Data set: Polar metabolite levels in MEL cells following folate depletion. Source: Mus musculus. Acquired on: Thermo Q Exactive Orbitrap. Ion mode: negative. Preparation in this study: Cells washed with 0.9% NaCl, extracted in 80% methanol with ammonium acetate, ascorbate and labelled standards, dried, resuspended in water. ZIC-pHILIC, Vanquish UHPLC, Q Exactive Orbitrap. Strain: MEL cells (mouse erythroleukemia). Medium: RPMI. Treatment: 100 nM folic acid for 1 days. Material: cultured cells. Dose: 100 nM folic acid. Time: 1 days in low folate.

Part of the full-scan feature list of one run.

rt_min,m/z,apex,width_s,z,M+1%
7.78,87.009,7.7e5,9,-,-
7.82,130.015,6.6e5,14,-,-
7.90,89.025,2.1e6,14,-,-
7.93,101.025,5.7e5,14,-,-
7.97,403.557,2.6e6,14,2,28
7.97,111.009,1.9e6,12,-,-
7.97,254.698,1.5e6,16,3,28
7.97,808.125,1.1e6,14,1,29
7.97,87.009,8.6e5,19,-,-
8.01,99.009,9.7e5,9,-,-
8.17,94.981,7.2e6,19,-,-
8.17,383.048,3.1e6,78,-,-
8.17,100.986,1.3e6,44,-,-
8.20,130.023,7.8e5,94,-,-
8.32,287.053,2.2e6,16,1,13
8.36,89.025,1.9e6,9,-,-
8.40,100.986,9.7e5,9,-,-
8.44,381.033,6.2e5,69,1,16
8.47,245.044,2.0e7,12,1,7
8.47,94.981,7.0e6,18,-,-
8.47,211.002,2.6e6,12,-,-
8.51,270.946,1.2e6,14,-,-
8.51,272.944,1.1e6,14,-,-
8.55,135.030,3.4e7,11,1,4
8.55,96.970,2.0e7,9,-,-
8.55,165.041,1.1e7,14,1,5
8.55,279.054,4.7e6,9,-,-
8.55,327.058,4.4e6,9,1,11
8.55,163.025,2.2e6,18,1,7
8.55,335.044,2.1e6,14,1,12
8.55,309.064,1.5e6,9,-,-
8.55,278.057,1.3e6,9,-,-
8.55,197.808,6.4e5,14,-,-
8.55,307.049,6.0e5,9,-,-
8.59,89.025,3.3e6,14,-,-
8.63,92.928,2.1e6,9,-,-
8.63,199.002,1.1e6,16,-,-
8.63,239.004,6.6e5,11,-,-
8.67,98.967,1.1e7,14,-,-
8.67,94.925,1.7e6,11,-,-
8.67,294.994,6.9e5,14,-,-
8.70,130.890,5.6e5,16,-,-
8.74,72.943,9.4e5,11,-,-
8.78,89.025,3.5e6,11,-,-
8.78,115.004,1.0e6,25,-,-
8.78,180.991,6.3e5,16,-,-
8.82,145.015,4.3e7,14,1,5
8.82,96.970,3.0e7,9,-,-
8.82,87.009,1.9e6,20,-,-
8.82,94.925,1.4e6,18,-,-
8.82,214.997,8.3e5,23,-,-
8.82,286.913,6.5e5,16,-,-
8.82,144.007,6.3e5,14,-,-
8.85,208.935,2.8e6,18,-,-
8.85,130.051,1.1e6,9,-,-
8.85,210.932,1.1e6,18,-,-
8.85,378.099,8.1e5,14,-,-
8.89,128.036,9.1e6,18,1,6
8.89,154.063,7.0e6,11,1,7
8.89,118.051,4.8e6,14,1,4
8.89,105.020,3.4e6,20,-,-
8.89,308.100,3.0e6,14,1,14
8.89,123.062,1.8e6,11,-,-
8.89,72.943,1.7e6,9,-,-
8.89,130.015,1.4e6,45,-,-
8.89,88.004,1.1e6,27,-,-
8.89,70.946,1.0e6,14,-,-
8.89,112.986,7.3e5,34,-,-
8.89,664.121,5.6e5,18,1,33
8.93,215.033,7.2e7,16,1,6
8.93,292.073,3.3e7,14,1,9
8.93,242.080,1.1e7,14,1,8
8.93,163.074,5.1e6,14,-,-
8.93,244.023,3.8e6,27,-,-
8.93,166.028,3.7e6,11,-,-
8.93,246.020,1.2e6,27,-,-
8.93,174.041,6.5e5,23,-,-
8.97,226.997,2.1e8,16,1,7
8.97,96.970,3.2e7,16,1,1
8.97,208.986,2.6e7,32,1,6
8.97,142.999,1.9e7,18,1,4
8.97,173.010,1.9e7,36,1,7
8.97,129.020,1.5e7,48,-,-
8.97,226.013,1.0e7,29,1,8
8.97,147.030,9.3e6,126,1,5
8.97,99.009,7.7e6,16,1,4
8.97,111.009,5.7e6,27,1,5
8.97,112.988,3.4e6,32,1,4
8.97,206.031,2.5e6,32,1,6
8.97,117.020,2.2e6,27,-,-
8.97,87.009,1.9e6,11,-,-
8.97,245.007,1.7e6,11,-,-
8.97,168.025,1.5e6,11,-,-
8.97,161.010,8.4e5,87,-,-
8.97,549.176,6.9e5,11,-,-
8.97,223.997,6.8e5,16,-,-
8.97,350.032,5.9e5,16,-,-
9.01,195.051,1.7e6,11,1,5
9.01,132.868,7.9e5,59,-,-
9.01,71.014,7.8e5,32,-,-
9.01,84.009,7.0e5,32,-,-
9.01,367.107,6.4e5,14,-,-
9.04,130.051,8.7e6,16,1,7
9.04,318.097,6.3e6,11,1,9
9.04,171.007,4.6e6,11,-,-
9.04,197.023,6.2e5,11,-,-
9.08,197.808,7.3e5,16,-,-
9.08,256.096,6.3e5,14,-,-
9.08,195.811,6.0e5,16,-,-
9.12,89.025,5.3e6,27,-,-
9.12,88.041,3.6e6,9,1,3
9.12,101.025,1.4e6,23,1,6
9.16,379.070,1.5e6,18,1,12
9.16,87.009,1.4e6,7,-,-
9.16,119.035,6.3e5,36,-,-
9.16,255.234,6.2e5,25,-,-
9.19,94.981,6.7e6,20,-,-
9.19,346.057,5.2e6,14,1,11
9.19,383.048,3.1e6,18,1,13
9.19,179.057,1.2e6,18,1,8
9.19,401.059,7.8e5,16,1,16
9.19,100.986,7.8e5,18,-,-
9.19,391.034,6.1e5,14,1,14
9.19,381.033,5.7e5,11,1,16
9.27,662.106,9.8e6,14,1,24
9.27,540.055,3.8e6,14,1,15
9.27,294.030,2.3e6,14,-,-
9.27,698.084,1.1e6,11,1,23
9.27,165.020,7.8e5,18,-,-
9.27,167.044,6.0e5,9,-,-
9.31,145.062,3.5e7,11,1,6
9.31,368.057,1.4e6,18,-,-
9.31,127.052,1.3e6,11,-,-
9.31,278.999,1.2e6,9,-,-
9.35,115.004,1.2e7,7,-,-
9.35,375.039,2.9e6,14,1,15
9.35,87.009,2.6e6,9,-,-
9.35,218.067,1.9e6,9,-,-
9.35,365.037,1.7e6,14,-,-
9.35,470.063,1.1e6,11,-,-
9.35,123.902,9.4e5,9,-,-
9.38,838.142,4.6e6,9,-,-
9.38,174.962,4.2e6,14,-,-
9.38,197.007,1.4e6,11,-,-
9.38,393.049,1.4e6,9,-,-
9.42,350.050,1.4e6,11,-,-
9.46,174.997,2.5e6,7,-,-
9.46,211.002,2.4e6,20,-,-
9.46,85.030,2.3e6,32,-,-
9.46,175.058,1.9e6,20,-,-
9.46,253.003,1.3e6,25,-,-
9.50,175.014,1.3e7,20,-,-
9.50,174.018,1.3e7,29,-,-
9.50,175.087,9.7e6,9,-,-
9.50,175.011,6.3e6,18,-,-
9.50,113.025,5.6e6,25,-,-
9.50,71.014,3.1e6,16,-,-
9.50,86.001,1.8e6,16,-,-
9.50,375.004,1.4e6,23,-,-
9.54,175.016,3.6e7,16,-,-
9.54,175.033,3.5e7,23,-,-
9.54,175.032,2.9e7,16,-,-
9.54,175.035,1.3e7,23,-,-
9.54,174.948,1.2e7,18,-,-
9.54,565.039,1.3e6,16,-,-
9.57,175.025,5.7e9,20,1,7
9.57,373.040,1.5e7,27,1,14
9.57,131.047,5.3e6,14,-,-
9.57,389.014,1.9e6,16,-,-
9.57,87.766,6.5e5,9,-,-
9.61,351.058,3.9e8,23,1,14
9.61,115.004,6.9e7,23,1,5
9.61,175.018,4.1e7,11,-,-
9.61,175.087,1.2e7,11,-,-
9.61,358.048,6.5e6,50,-,-
9.61,105.019,1.5e6,34,-,-
9.61,145.015,9.5e5,16,-,-
9.65,175.018,3.1e7,9,-,-
9.65,359.044,2.8e7,50,1,14
9.65,127.004,5.7e6,16,-,-
9.65,175.041,4.8e6,20,-,-
9.65,175.052,4.7e6,11,-,-
9.65,504.092,1.4e6,15,-,-
9.69,175.103,7.5e6,11,-,-
9.69,482.110,4.5e6,11,-,-
9.69,175.005,2.8e6,23,-,-
9.72,306.077,1.2e8,14,1,10
9.72,152.535,5.0e6,16,-,-
9.72,309.081,4.0e6,16,-,-
9.72,174.975,1.1e6,7,-,-
9.72,361.049,1.0e6,20,-,-
9.72,88.004,8.1e5,20,-,-
9.76,197.007,1.1e6,34,-,-
9.80,534.124,1.3e7,14,1,22
9.80,665.178,1.9e6,11,1,27
9.80,390.082,1.6e6,9,-,-
9.84,96.970,1.2e7,20,-,-
9.84,358.092,3.9e6,11,1,13
9.84,214.049,2.2e6,11,-,-
9.84,74.025,1.4e6,11,-,-
9.84,717.194,1.2e6,9,-,-
9.84,98.967,9.9e5,48,-,-
9.84,489.144,8.4e5,9,-,-
9.84,893.227,8.2e5,9,-,-
9.84,134.048,6.9e5,11,-,-
9.87,146.046,3.1e8,11,1,6
9.87,244.060,2.1e7,14,1,7
9.87,128.036,2.0e7,14,1,6
9.87,182.059,9.6e6,16,-,-
9.87,329.113,7.7e6,11,1,10
9.87,102.056,7.6e6,11,1,6
9.87,505.145,2.4e6,9,1,23
9.87,344.061,2.3e6,11,-,-
9.87,168.043,1.4e6,14,-,-
9.87,122.985,1.4e6,16,-,-
9.87,147.043,1.1e6,11,-,-
9.87,78.959,9.9e5,14,-,-
9.87,218.036,9.8e5,11,-,-
9.87,152.012,9.7e5,11,-,-
9.87,255.234,8.9e5,187,-,-
9.87,322.079,6.7e5,9,-,-
9.91,94.981,6.5e6,7,-,-
9.91,168.028,2.0e6,16,-,-
9.91,146.040,1.9e6,11,-,-
9.91,152.060,1.9e6,11,-,-
9.91,315.082,1.2e6,9,-,-
9.91,201.022,9.4e5,25,-,-
9.95,132.031,2.9e6,7,-,-
10.02,267.073,6.1e5,14,-,-
10.06,132.030,2.0e7,11,1,5
10.06,137.041,2.1e6,11,-,-
10.10,87.009,1.6e6,9,-,-
10.14,426.023,6.9e6,16,1,11
10.14,385.064,4.3e6,59,-,-
10.14,128.036,3.3e6,14,-,-
10.14,375.039,3.1e6,41,1,14
10.14,393.049,1.4e6,43,-,-
10.14,278.999,1.0e6,32,-,-
10.14,84.009,6.9e5,111,-,-
10.14,229.012,6.1e5,11,-,-
10.18,367.053,1.8e7,59,1,14
10.18,94.981,6.9e6,92,-,-
10.18,135.030,2.8e6,45,-,-
10.18,346.057,7.4e5,18,-,-
10.20,513.089,8.3e5,13,1,19
10.21,337.057,1.0e7,14,1,9
10.25,313.045,1.9e6,14,1,9
10.29,606.076,1.3e7,16,1,20
10.29,302.534,4.7e6,16,2,20
10.29,294.050,1.1e6,14,1,9
10.33,345.024,5.0e6,11,1,11
10.33,128.036,2.1e6,11,-,-
10.33,613.144,1.1e6,16,1,26
10.37,168.991,5.1e6,14,1,3
10.37,117.020,4.5e6,9,1,4
10.37,96.970,4.4e6,21,-,-
10.37,361.019,2.6e6,14,1,8
10.37,338.990,9.5e5,9,-,-
10.37,379.030,6.3e5,11,-,-
10.41,258.039,2.5e6,11,1,6
10.44,99.009,1.0e6,11,-,-
10.48,145.015,2.3e6,9,-,-
10.48,100.986,9.3e5,41,-,-
10.48,386.067,6.0e5,50,-,-
10.52,191.020,2.7e7,48,1,7
10.52,369.058,6.5e5,53,-,-
10.56,147.030,1.6e7,30,1,6
10.56,129.020,1.2e7,30,1,6
10.56,209.031,4.2e6,53,1,7
10.56,87.009,2.5e6,25,-,-
10.56,383.048,2.2e6,21,1,15
10.56,111.009,1.8e6,21,1,7
10.56,347.041,1.5e6,14,1,9
10.56,239.017,7.1e5,14,-,-
10.60,145.015,5.4e6,12,1,5
10.60,101.025,2.1e6,14,1,5
10.60,89.025,1.6e6,14,-,-
10.60,401.059,1.3e6,21,-,-
10.67,229.012,1.3e6,21,1,9
10.67,312.061,5.7e5,16,-,-
10.71,391.034,1.8e6,46,1,13
10.71,409.044,1.6e6,28,1,14
10.75,135.030,3.4e6,34,-,-
10.75,89.025,1.5e6,9,-,-
10.75,128.036,1.2e6,9,-,-
10.75,407.029,7.0e5,16,1,15
10.75,103.004,6.3e5,16,-,-
10.75,427.055,5.7e5,21,1,15
10.79,259.023,8.4e6,21,1,7
10.79,288.997,6.9e5,14,1,9
10.83,333.060,3.4e6,14,1,10
10.83,194.947,2.1e6,12,-,-
10.83,78.959,1.3e6,16,-,-
10.83,176.936,9.9e5,16,-,-
10.83,357.001,9.0e5,14,1,8
10.87,168.991,1.7e6,14,-,-
10.87,309.047,1.4e6,18,1,13
10.90,275.022,5.6e6,12,1,9
10.90,317.033,2.6e6,16,1,10
10.90,274.026,1.4e6,12,-,-
10.90,89.025,1.4e6,16,-,-
10.90,333.028,1.4e6,14,1,13
10.90,351.039,1.1e6,14,1,10
10.90,387.011,6.5e5,16,-,-
10.94,133.015,1.3e8,14,1,5
10.94,115.004,9.9e6,14,1,5
10.94,289.034,8.3e6,18,1,7
10.94,349.023,1.2e6,12,1,10
10.98,179.057,4.6e6,14,1,6
10.98,236.989,5.9e5,16,-,-
11.06,625.937,7.6e5,14,1,25
11.10,527.958,1.5e7,16,1,25
11.10,263.476,1.4e7,16,2,24
11.10,426.023,1.2e7,16,1,11
11.10,516.974,4.8e6,10,2,42
11.10,285.050,2.3e6,16,1,9
11.10,543.936,2.1e6,11,1,13
11.10,78.959,1.9e6,16,-,-
11.10,264.474,1.6e6,16,-,-
11.10,90.972,1.4e6,14,-,-
11.10,271.465,1.3e6,14,-,-
11.10,524.963,9.8e5,11,1,11
11.10,252.491,9.3e5,16,-,-
11.10,134.048,7.1e5,16,-,-
11.10,346.057,7.0e5,23,-,-
11.11,505.989,6.9e7,14,1,12
11.21,565.050,7.7e6,16,1,18
11.21,402.996,1.4e6,14,1,12
11.21,282.021,1.2e6,14,2,19
11.21,308.979,1.1e6,14,1,6
11.25,135.030,3.3e7,23,1,5
11.25,207.015,1.2e7,18,1,7
11.25,289.116,8.3e5,12,1,9
11.29,423.024,4.1e6,12,1,13
11.29,173.010,2.0e6,32,1,6
11.29,391.034,1.5e6,16,1,11
11.29,422.027,9.3e5,12,-,-
11.29,742.073,6.6e5,14,1,28
11.33,189.052,9.1e5,16,1,9
11.33,319.045,8.1e5,18,-,-
11.44,259.023,1.0e7,14,1,7
11.44,425.082,1.5e6,14,1,15
11.44,362.998,7.9e5,14,1,10
11.48,184.986,3.2e6,16,1,3
11.48,154.976,2.2e6,12,1,3
11.52,94.981,5.9e6,19,-,-
11.52,468.068,3.4e6,14,1,15
11.52,205.036,7.9e5,28,1,10
11.75,313.005,1.3e6,33,1,6
11.75,100.986,9.3e5,56,-,-
11.83,465.984,1.8e6,14,1,10
11.83,243.473,1.0e6,14,2,19
11.87,168.982,7.5e5,16,-,-
11.91,611.149,6.4e6,16,1,25
11.91,94.981,5.1e6,7,-,-
11.91,305.070,3.2e6,16,2,24
11.91,166.976,1.9e6,14,1,3
11.91,614.152,1.0e6,12,1,22
11.95,165.041,8.9e5,37,1,7
11.99,88.988,2.1e6,7,-,-
11.99,84.009,6.4e5,35,-,-
12.03,265.021,1.3e6,12,1,11
12.03,128.036,9.1e5,19,-,-
12.03,588.078,7.7e5,16,1,17
12.07,94.981,5.3e6,30,-,-
12.07,88.988,4.9e6,9,1,2
12.07,133.015,1.3e6,16,-,-
12.07,288.950,1.2e6,12,-,-
12.07,210.973,1.1e6,12,-,-
12.07,204.999,8.0e5,19,1,7
12.07,275.018,5.8e5,14,1,10
12.14,496.989,6.4e5,14,1,13
12.18,482.963,1.6e7,14,1,11
12.18,251.962,3.5e6,14,2,19
12.18,504.931,3.2e6,14,1,24
12.18,402.996,1.8e6,14,1,9
12.18,272.993,9.0e5,14,1,6
12.18,442.019,7.7e5,16,1,12
12.18,360.972,6.5e5,21,1,8
12.18,78.959,6.0e5,19,-,-
12.22,338.990,2.2e7,16,1,7
12.22,96.960,6.3e6,9,-,-
12.22,168.991,2.5e6,14,1,3
12.22,90.972,7.4e5,28,-,-
12.22,436.957,6.8e5,12,1,7
12.22,259.023,5.9e5,19,1,9
12.26,194.928,6.0e6,12,-,-
12.26,288.988,1.4e6,14,1,7
12.26,196.924,5.9e5,12,-,-
12.30,191.020,7.6e7,23,1,7
12.30,173.010,5.9e6,14,1,6
12.30,111.009,3.2e6,26,1,5
12.30,212.990,7.1e5,14,1,9
12.34,294.994,3.3e6,23,-,-
12.34,128.036,9.3e5,30,-,-
12.34,293.998,7.2e5,23,-,-
12.41,369.001,1.9e6,14,1,9
12.41,372.972,1.2e6,26,-,-
12.45,503.947,9.1e5,14,1,21
12.49,481.979,5.4e6,14,1,10
